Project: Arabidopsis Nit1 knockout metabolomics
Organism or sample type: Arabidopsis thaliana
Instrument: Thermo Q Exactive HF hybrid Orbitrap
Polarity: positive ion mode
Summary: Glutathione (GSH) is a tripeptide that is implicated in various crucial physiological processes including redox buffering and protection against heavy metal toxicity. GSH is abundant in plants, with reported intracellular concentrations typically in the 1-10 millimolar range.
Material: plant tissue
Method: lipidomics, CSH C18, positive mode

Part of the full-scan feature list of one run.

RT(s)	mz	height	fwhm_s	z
195	778.5092	1.2e6	4	1
195	527.3376	1.2e6	2	1
195	190.6195	8.0e5	2	-
195	1079.2301	6.5e5	2	-
195	1079.5637	5.9e5	2	-
195	190.6251	5.3e5	2	-
195	298.3108	6.6e5	2	-
196	794.5343	3.1e6	6	1
196	848.5810	2.4e6	6	1
196	810.5283	8.7e5	3	1
196	1078.8186	5.5e5	2	1
196	773.5204	4.7e6	3	1
196	829.5091	2.4e6	3	1
196	489.3134	1.8e6	2	1
196	285.2792	1.6e6	2	-
196	557.4433	1.5e6	2	2
196	548.4268	1.5e6	3	2
196	365.3238	1.3e6	2	1
196	604.4355	1.1e6	2	-
196	736.5975	1.0e6	2	1
196	156.1133	1.0e6	93	-
196	249.2579	7.9e5	2	-
196	506.3395	7.1e5	2	-
196	754.5012	7.1e5	2	-
196	318.3008	5.3e5	2	-
197	682.4670	3.1e6	2	1
197	660.4610	1.3e6	2	1
197	755.5077	8.4e5	2	-
197	770.4971	5.1e5	3	1
197	856.5716	3.3e6	3	1
197	776.5079	2.6e6	2	1
197	820.5499	2.2e6	9	1
197	589.4105	2.1e6	2	1
197	757.4663	1.9e6	2	1
197	772.5121	1.4e6	2	-
197	140.0684	1.1e6	3	-
197	970.6111	1.1e6	3	1
197	412.7761	6.8e5	3	-
197	624.4116	6.3e5	2	-
197	840.5382	6.1e5	4	1
197	801.5779	5.1e5	4	-
197	284.2951	4.9e5	2	-
197	785.5985	4.7e5	2	-
198	736.4927	4.4e6	2	1
198	744.5188	1.2e6	2	1
198	759.4799	1.1e6	2	-
198	770.5351	9.7e5	4	1
198	790.5584	9.5e5	3	-
198	420.2899	7.6e5	2	2
198	585.4528	7.0e5	2	1
198	420.7733	7.0e5	3	-
198	335.2586	6.8e5	3	-
198	975.5654	4.8e5	2	1
198	214.1019	1.2e6	15	-
198	214.1056	5.7e5	18	-
198	810.4907	5.4e5	2	-
198	798.5664	4.3e6	2	1
198	567.4207	3.4e6	2	1
198	787.4974	3.1e6	2	-
198	336.3265	2.0e6	2	1
198	262.2532	1.6e6	2	1
198	449.2861	8.5e5	2	-
198	609.4523	6.1e5	2	1
198	427.7816	5.0e5	2	-
198	804.5419	4.7e5	2	-
199	419.2950	5.7e5	3	-
199	817.4723	3.9e6	2	1
200	441.7968	9.6e5	4	-
201	628.1958	2.0e6	2	1
201	214.0803	1.4e6	10	-
201	882.5873	1.3e6	4	1
201	214.0778	1.3e6	54	-
201	730.4669	1.1e6	2	1
201	301.1414	4.6e6	7	1
201	399.2511	3.7e6	2	1
201	577.4479	3.2e6	2	2
201	177.0912	2.1e6	2	1
201	422.3269	1.8e6	2	1
201	255.2321	1.6e6	2	-
201	131.1625	1.1e6	36	-
201	377.2692	1.0e6	2	1
201	826.5236	8.3e5	2	1
201	788.5446	6.2e5	2	-
201	325.2209	5.7e5	8	-
201	843.5237	5.6e5	2	1
201	790.5178	5.3e5	2	-
201	413.3417	7.3e5	3	1
201	188.0550	4.9e5	17	-
202	312.3266	7.6e5	2	1
202	813.5147	3.4e6	2	1
202	785.4822	2.5e6	2	1
202	1007.5562	8.2e5	2	1
202	401.3421	7.8e5	3	1
202	808.5574	6.7e5	3	1
203	324.2173	2.9e6	8	-
203	854.5920	2.7e6	3	1
203	799.5684	1.4e6	4	-
203	765.4561	1.1e6	3	1
203	131.1625	1.0e6	10	1
203	366.2643	8.9e5	11	-
